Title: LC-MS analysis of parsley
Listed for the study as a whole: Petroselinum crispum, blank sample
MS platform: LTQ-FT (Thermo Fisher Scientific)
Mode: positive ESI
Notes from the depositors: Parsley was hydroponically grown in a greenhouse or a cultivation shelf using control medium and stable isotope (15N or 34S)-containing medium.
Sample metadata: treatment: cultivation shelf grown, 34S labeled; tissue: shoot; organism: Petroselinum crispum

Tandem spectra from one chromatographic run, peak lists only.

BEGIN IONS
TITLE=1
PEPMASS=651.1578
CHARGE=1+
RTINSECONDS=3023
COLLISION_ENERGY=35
271.0963 100
433.1891 5
475.1799 3
519.1220 65
565.1002 6
END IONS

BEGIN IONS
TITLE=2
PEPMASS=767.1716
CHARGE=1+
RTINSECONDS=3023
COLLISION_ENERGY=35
258.1120 6
286.1916 3
301.1500 100
463.2158 3
519.2929 3
549.1946 37
635.1502 60
681.1525 11
END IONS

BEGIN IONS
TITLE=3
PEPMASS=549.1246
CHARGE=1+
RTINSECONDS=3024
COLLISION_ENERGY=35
301.2451 84
302.1624 100
303.1349 23
463.2751 10
464.1548 43
465.1000 12
506.0961 12
532.1424 6
END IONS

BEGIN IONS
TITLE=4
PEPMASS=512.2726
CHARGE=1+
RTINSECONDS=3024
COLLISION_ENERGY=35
162.8637 10
303.0638 4
320.2133 4
320.9001 61
338.9589 100
494.3619 19
495.0408 29
END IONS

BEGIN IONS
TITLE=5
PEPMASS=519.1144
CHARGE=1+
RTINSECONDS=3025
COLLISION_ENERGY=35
271.0587 100
433.1885 3
END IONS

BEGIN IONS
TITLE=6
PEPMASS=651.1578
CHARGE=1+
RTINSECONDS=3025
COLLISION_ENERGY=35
271.1179 100
433.2049 5
475.2513 3
519.0991 64
565.1946 6
END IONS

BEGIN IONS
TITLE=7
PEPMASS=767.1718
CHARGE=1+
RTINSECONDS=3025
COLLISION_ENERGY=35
258.1744 6
301.1255 100
463.0698 3
549.2482 34
591.2681 3
635.1417 70
681.1792 11
END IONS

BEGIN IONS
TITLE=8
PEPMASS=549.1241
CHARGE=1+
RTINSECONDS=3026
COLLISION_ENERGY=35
301.1520 65
302.1472 100
303.2203 20
463.2866 9
464.1288 37
465.1848 11
506.0970 10
532.1360 5
END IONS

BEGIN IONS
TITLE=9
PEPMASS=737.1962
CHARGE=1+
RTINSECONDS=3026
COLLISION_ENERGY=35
271.1528 70
433.1724 6
475.2150 3
489.2626 4
519.1644 100
520.2803 4
651.1342 5
END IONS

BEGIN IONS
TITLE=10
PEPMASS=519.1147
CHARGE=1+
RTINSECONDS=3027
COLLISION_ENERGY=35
271.0699 100
433.1577 4
END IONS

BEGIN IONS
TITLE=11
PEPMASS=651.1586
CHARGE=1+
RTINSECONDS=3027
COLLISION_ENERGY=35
271.0931 100
433.1771 5
475.2265 3
519.1281 64
565.0766 6
618.2337 4
END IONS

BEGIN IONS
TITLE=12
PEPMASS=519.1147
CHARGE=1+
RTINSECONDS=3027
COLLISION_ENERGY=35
271.1222 100
272.1011 43
433.0887 3
END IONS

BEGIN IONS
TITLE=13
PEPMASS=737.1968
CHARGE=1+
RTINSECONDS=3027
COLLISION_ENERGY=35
271.1260 72
433.1854 7
475.2000 3
489.3376 5
519.1505 100
520.2720 5
651.1453 5
END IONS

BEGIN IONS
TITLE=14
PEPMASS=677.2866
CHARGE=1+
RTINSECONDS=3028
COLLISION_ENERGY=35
271.1191 8
500.2587 10
501.2910 7
615.5621 4
627.3213 7
633.1874 6
644.3059 7
645.4053 9
646.2845 3
658.4575 34
659.3267 100
END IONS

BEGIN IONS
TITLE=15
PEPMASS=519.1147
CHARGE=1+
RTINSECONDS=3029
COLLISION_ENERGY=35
271.1008 100
272.0982 6
433.1294 3
END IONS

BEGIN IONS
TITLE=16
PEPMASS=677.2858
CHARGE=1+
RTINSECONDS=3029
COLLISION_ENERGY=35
271.1028 4
500.3367 6
501.2355 5
627.3502 11
640.6083 3
644.4097 6
645.5383 9
646.3879 4
658.5413 18
659.3257 100
END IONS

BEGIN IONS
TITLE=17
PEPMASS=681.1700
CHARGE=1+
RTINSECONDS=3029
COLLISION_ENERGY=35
286.1207 9
301.1364 100
463.1680 5
505.2062 3
549.1506 52
595.0871 7
END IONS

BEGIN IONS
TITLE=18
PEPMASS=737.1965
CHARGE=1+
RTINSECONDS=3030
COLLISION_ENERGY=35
271.0979 73
433.1512 6
475.1658 3
489.2194 5
519.1632 100
520.1844 6
651.1452 5
END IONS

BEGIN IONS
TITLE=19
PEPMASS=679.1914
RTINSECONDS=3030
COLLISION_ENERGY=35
271.1201 5
433.0572 4
464.3959 7
490.2679 9
508.1996 4
522.2104 26
547.2919 4
603.4088 4
611.3370 5
628.3882 11
629.3542 9
633.5703 5
634.6527 7
643.4108 7
646.5952 12
647.4280 59
660.2283 100
661.3494 17
END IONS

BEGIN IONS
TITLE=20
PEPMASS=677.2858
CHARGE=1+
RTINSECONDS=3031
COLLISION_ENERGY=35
271.1237 3
338.2807 3
500.3344 5
627.3541 11
640.4388 5
641.3156 4
644.3361 4
645.3158 7
646.2285 8
658.5244 18
659.3361 100
END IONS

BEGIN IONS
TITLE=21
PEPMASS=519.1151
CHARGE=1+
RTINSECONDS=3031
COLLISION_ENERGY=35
271.1002 100
272.0927 12
433.0876 4
END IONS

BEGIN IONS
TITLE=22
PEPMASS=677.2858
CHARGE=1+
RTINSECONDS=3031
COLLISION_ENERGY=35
512.1356 5
546.4058 4
561.2062 4
589.6153 5
611.7606 6
627.5427 19
628.3596 8
633.6802 12
634.4085 5
641.1831 7
645.3729 27
646.4435 13
647.6988 6
650.5844 8
652.7549 7
656.4700 5
659.2473 100
660.4164 61
END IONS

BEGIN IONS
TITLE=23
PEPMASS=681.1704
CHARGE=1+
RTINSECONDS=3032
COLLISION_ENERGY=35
258.0952 4
286.0909 9
301.1341 100
463.1768 5
505.1403 4
549.2177 53
595.1093 8
662.1802 3
END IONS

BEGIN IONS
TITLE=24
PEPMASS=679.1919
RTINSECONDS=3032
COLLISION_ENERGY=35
271.0493 7
464.2245 4
490.1532 4
522.2296 15
628.3580 7
629.2051 4
643.3146 5
646.5568 10
647.3826 33
660.2020 100
661.4387 8
END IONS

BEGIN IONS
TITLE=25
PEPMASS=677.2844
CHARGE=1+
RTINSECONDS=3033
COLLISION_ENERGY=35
627.4670 16
633.2338 4
645.2352 16
659.2274 100
660.2249 10
END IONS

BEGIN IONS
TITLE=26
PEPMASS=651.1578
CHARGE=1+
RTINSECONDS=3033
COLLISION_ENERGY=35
271.1113 100
272.1222 3
433.2375 5
475.1597 4
519.1475 74
520.1687 4
565.1520 7
END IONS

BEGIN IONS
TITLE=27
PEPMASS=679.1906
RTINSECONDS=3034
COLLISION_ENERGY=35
271.1229 10
385.3945 3
522.2703 11
628.3469 4
643.3252 5
646.3369 10
647.3354 37
660.2595 100
661.5012 10
END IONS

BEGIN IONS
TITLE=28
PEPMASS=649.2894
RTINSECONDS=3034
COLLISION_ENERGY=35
315.1532 10
371.1778 4
446.3148 5
464.3065 97
490.2081 16
496.2715 4
508.0766 43
521.7018 3
522.3237 34
599.3000 17
613.2592 3
617.2347 100
630.5999 4
631.3839 21
END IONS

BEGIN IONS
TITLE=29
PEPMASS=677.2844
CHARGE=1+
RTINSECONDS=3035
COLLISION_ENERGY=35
627.3568 11
645.3124 13
659.2708 100
660.3348 6
END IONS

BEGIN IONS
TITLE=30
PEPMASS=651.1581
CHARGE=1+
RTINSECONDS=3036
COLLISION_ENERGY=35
271.1313 100
433.1734 5
475.2626 4
519.1549 71
565.0952 7
END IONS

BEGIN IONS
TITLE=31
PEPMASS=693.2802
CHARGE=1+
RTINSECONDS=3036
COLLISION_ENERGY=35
259.1904 10
271.1339 100
301.1830 28
319.2437 49
337.0997 56
433.2845 9
445.2490 6
519.2061 75
607.0936 14
642.8112 9
643.4266 25
648.3924 5
649.3096 5
657.1934 21
660.9480 26
661.5710 19
674.3688 18
675.2518 76
END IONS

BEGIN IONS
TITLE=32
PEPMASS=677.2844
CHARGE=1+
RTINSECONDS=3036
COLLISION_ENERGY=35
271.0613 25
464.3467 11
490.3090 22
494.3043 4
497.9977 8
503.4387 4
508.0173 8
522.4031 24
570.6268 4
618.2633 4
628.3774 5
629.3012 16
634.5216 7
643.3033 15
646.4428 14
647.4168 100
660.3775 81
661.3635 42
END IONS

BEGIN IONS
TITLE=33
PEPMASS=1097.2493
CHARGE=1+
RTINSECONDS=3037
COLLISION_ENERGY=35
446.3201 39
641.4411 43
654.8701 39
665.5233 45
746.7103 49
759.0673 40
792.6191 53
895.6820 100
904.6570 69
962.5541 42
1034.2173 46
1052.5295 69
1078.2941 31
END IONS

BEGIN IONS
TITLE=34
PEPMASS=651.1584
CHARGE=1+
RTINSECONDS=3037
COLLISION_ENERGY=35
271.1147 100
272.1237 4
433.1899 5
475.2086 4
519.1318 72
520.1918 4
565.1459 7
END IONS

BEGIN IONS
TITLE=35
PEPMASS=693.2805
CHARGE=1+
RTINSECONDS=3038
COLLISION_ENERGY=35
259.1299 10
271.1501 100
301.2150 22
319.1168 39
337.1735 40
433.0754 4
445.2055 8
475.1132 4
519.1494 71
561.2968 4
607.2325 9
642.6525 4
643.3494 20
649.3808 6
657.2153 14
661.2617 30
674.4608 23
675.2620 71
END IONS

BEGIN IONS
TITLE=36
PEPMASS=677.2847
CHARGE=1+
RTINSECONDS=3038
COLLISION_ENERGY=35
217.1754 5
271.2211 22
359.1525 4
502.9778 11
515.3405 5
522.2490 29
547.3179 5
566.6915 5
611.5068 6
619.3318 6
628.3054 4
629.3746 12
643.3137 13
646.3791 12
647.2859 100
650.4017 5
660.2617 83
661.3060 52
END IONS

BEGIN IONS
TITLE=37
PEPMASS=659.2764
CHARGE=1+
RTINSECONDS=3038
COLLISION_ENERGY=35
506.3325 4
627.2667 100
END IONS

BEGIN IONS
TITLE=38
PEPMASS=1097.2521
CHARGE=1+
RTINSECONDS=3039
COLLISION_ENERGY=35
619.0817 31
708.0132 12
765.3997 24
778.3090 20
849.4512 15
1003.9153 15
1052.4102 100
1053.0908 47
1078.4161 29
END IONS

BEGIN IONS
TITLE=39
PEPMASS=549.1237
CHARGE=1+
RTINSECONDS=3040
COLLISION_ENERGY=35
301.1627 100
463.0780 27
505.1429 6
531.1661 3
END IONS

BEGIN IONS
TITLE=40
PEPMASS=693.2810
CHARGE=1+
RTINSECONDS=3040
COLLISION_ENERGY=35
259.1472 9
271.1384 100
301.2133 24
319.2009 37
325.1959 5
337.1654 44
357.1715 5
433.1684 8
445.2956 11
519.2221 79
607.0994 7
643.2696 18
649.3353 5
656.6876 3
657.3721 17
661.1187 37
674.4396 20
675.3393 63
END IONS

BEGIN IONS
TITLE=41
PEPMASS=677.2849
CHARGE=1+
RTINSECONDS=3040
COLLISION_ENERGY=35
271.1371 42
464.3824 16
490.3378 12
514.9610 5
522.3007 17
593.2249 8
603.4158 7
613.5927 4
619.2625 5
628.2999 10
629.2028 12
633.6538 4
635.3772 4
643.3198 11
646.2999 12
647.3778 100
660.2764 80
661.3603 32
END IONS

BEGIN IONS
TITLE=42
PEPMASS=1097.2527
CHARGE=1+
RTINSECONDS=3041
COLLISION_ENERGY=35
500.2472 34
609.0349 57
702.3668 48
760.6074 52
887.3497 57
897.4817 92
980.6086 67
1053.6541 100
1078.4062 89
1079.7885 71
END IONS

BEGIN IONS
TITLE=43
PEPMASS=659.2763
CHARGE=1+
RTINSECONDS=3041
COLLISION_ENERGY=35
506.2474 4
627.2543 100
END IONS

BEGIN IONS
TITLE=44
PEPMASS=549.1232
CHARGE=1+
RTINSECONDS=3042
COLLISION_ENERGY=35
301.1205 100
463.0961 26
505.1324 5
531.1093 3
END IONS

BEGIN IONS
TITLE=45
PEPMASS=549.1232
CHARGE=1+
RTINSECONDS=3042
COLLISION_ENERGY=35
301.1887 100
302.1592 11
463.0979 27
464.1382 4
505.1354 6
531.1024 3
END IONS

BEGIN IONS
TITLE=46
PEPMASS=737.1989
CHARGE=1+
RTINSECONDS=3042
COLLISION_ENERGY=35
271.0652 100
433.1882 4
489.2754 9
519.1205 88
605.1989 8
END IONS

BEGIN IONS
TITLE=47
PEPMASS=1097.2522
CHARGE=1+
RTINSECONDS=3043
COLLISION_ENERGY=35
598.4158 28
600.3695 21
609.5120 21
681.6686 17
795.7362 17
837.3030 18
849.3032 33
905.5555 18
921.0153 18
935.3354 15
945.1758 16
960.4238 22
966.3378 17
1031.1648 100
1048.5520 17
1053.7102 54
1054.5531 26
1079.6648 39
END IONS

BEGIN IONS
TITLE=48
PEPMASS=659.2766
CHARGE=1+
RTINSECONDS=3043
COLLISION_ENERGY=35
506.2458 4
627.2930 100
END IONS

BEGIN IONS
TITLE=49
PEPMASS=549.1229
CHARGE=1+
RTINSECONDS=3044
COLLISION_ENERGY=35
301.1427 100
463.0849 25
505.2344 5
531.1155 3
END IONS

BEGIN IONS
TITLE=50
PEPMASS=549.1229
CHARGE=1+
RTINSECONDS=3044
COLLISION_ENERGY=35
301.1364 100
302.1446 12
463.1351 27
464.1824 4
505.1366 6
END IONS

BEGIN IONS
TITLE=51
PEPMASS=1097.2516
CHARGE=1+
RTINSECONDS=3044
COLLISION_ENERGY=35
402.1274 17
604.0559 25
631.3124 19
822.1470 42
936.3938 37
1033.4083 100
1053.4297 89
1061.0889 38
1079.4651 20
1080.7404 25
END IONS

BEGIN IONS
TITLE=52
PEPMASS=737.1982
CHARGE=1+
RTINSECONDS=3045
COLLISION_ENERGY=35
271.0552 100
433.1794 5
489.2076 8
519.1257 81
605.2338 7
651.1545 4
END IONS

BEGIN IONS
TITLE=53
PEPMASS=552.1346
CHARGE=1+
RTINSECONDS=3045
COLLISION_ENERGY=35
301.1603 77
302.1373 89
303.1468 100
304.1327 32
463.0886 6
464.1339 11
465.1646 47
466.1637 19
507.2062 10
508.2606 4
533.1454 6
534.2784 4
END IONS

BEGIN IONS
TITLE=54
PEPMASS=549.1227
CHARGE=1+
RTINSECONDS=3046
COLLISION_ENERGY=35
301.1859 100
302.1570 12
463.1276 28
464.1966 5
505.1413 6
531.1682 3
END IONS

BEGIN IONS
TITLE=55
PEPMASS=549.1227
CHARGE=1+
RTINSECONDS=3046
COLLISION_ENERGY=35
301.1321 97
302.1337 97
303.1384 100
463.0920 9
464.2602 28
465.2714 42
506.1508 3
507.2348 12
533.2222 7
END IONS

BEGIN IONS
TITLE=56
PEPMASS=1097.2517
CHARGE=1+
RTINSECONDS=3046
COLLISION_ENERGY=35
633.0796 35
750.8538 49
813.3522 52
899.4978 30
922.2468 30
997.7529 44
1053.4006 100
1054.0186 30
1065.4556 46
1079.3770 79
END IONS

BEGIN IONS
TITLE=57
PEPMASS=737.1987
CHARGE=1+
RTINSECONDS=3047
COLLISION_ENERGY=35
219.1000 4
271.1100 100
433.1501 4
489.2892 9
519.2555 88
605.1699 10
651.2523 5
END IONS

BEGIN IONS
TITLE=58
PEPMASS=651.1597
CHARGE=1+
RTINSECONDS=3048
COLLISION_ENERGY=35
271.1442 100
433.1381 5
475.2440 4
519.1575 64
565.0862 6
END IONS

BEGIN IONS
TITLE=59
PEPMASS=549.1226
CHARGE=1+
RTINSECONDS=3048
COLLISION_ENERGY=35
301.1259 85
302.1642 100
303.1357 77
463.1998 10
464.1547 25
465.1729 38
506.1364 5
507.2562 9
533.2545 7
END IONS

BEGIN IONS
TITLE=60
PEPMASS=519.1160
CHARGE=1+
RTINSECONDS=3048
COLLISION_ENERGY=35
271.0592 100
433.1855 10
END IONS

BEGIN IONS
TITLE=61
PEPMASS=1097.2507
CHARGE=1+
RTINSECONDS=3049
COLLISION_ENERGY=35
403.1810 57
716.4758 40
933.2592 100
937.1925 66
967.2756 44
1012.3661 48
1055.2316 69
1066.5250 100
END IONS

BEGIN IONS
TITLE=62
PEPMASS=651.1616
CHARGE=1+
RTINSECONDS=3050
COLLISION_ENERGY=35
271.1039 100
433.1393 5
475.1606 3
519.1673 64
565.1910 5
END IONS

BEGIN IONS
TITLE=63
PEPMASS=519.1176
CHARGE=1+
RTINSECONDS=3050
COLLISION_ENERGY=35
271.1127 100
433.1033 10
END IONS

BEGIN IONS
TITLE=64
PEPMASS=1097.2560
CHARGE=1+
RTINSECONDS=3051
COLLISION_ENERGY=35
503.7750 46
690.3329 59
807.3344 96
850.6553 72
948.8948 42
1019.7135 50
1076.3136 100
END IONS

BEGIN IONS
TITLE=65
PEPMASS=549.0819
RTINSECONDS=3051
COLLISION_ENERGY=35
301.1353 100
463.1074 26
505.1278 5
531.1371 3
END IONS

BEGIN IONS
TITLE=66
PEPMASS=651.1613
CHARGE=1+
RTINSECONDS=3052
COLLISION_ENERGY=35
271.1245 100
433.1867 6
475.2580 4
519.0984 63
565.1671 6
END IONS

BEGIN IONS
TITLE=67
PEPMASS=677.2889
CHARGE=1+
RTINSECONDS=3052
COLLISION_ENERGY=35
627.3018 14
640.4201 3
644.2631 5
645.3511 21
646.3663 4
649.5779 3
651.0214 4
658.6068 28
659.3934 100
END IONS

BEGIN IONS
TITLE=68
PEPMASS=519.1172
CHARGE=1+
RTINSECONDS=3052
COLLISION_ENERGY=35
271.1001 100
433.0550 7
END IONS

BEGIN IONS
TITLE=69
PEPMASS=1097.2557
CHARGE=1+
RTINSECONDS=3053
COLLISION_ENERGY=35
532.4636 73
534.2267 43
792.9683 82
828.1699 58
851.1261 63
921.4368 73
936.6085 79
948.7205 47
998.0566 80
1037.6227 42
1054.3052 48
1062.4170 100
1066.4689 68
END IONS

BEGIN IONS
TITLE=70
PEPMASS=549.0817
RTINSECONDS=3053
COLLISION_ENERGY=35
301.0935 100
463.0844 25
505.1497 5
531.0701 3
END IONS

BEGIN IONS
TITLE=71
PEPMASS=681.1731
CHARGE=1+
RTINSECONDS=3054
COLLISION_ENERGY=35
286.0710 10
301.1296 100
463.1623 5
505.2748 3
549.1464 54
595.2444 8
END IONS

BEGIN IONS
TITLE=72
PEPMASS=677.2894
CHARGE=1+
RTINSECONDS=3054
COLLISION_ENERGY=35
520.3151 5
522.2318 6
576.1458 4
583.3214 4
627.2532 12
641.3748 5
645.2275 26
653.7389 4
655.3076 3
658.7460 57
659.4378 100
END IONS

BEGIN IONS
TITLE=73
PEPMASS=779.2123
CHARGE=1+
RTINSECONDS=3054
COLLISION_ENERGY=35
271.1084 86
433.1055 9
475.2264 4
519.1984 100
531.2241 6
693.2266 4
760.3117 4
761.3383 4
END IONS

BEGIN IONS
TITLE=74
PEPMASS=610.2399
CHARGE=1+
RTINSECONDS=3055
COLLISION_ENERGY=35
290.9535 10
309.2695 100
327.1724 6
345.0533 17
357.1741 3
431.1172 4
521.1127 20
538.6078 9
539.2687 46
555.3527 4
556.8912 69
574.3614 8
575.1241 14
591.4138 8
592.5496 25
END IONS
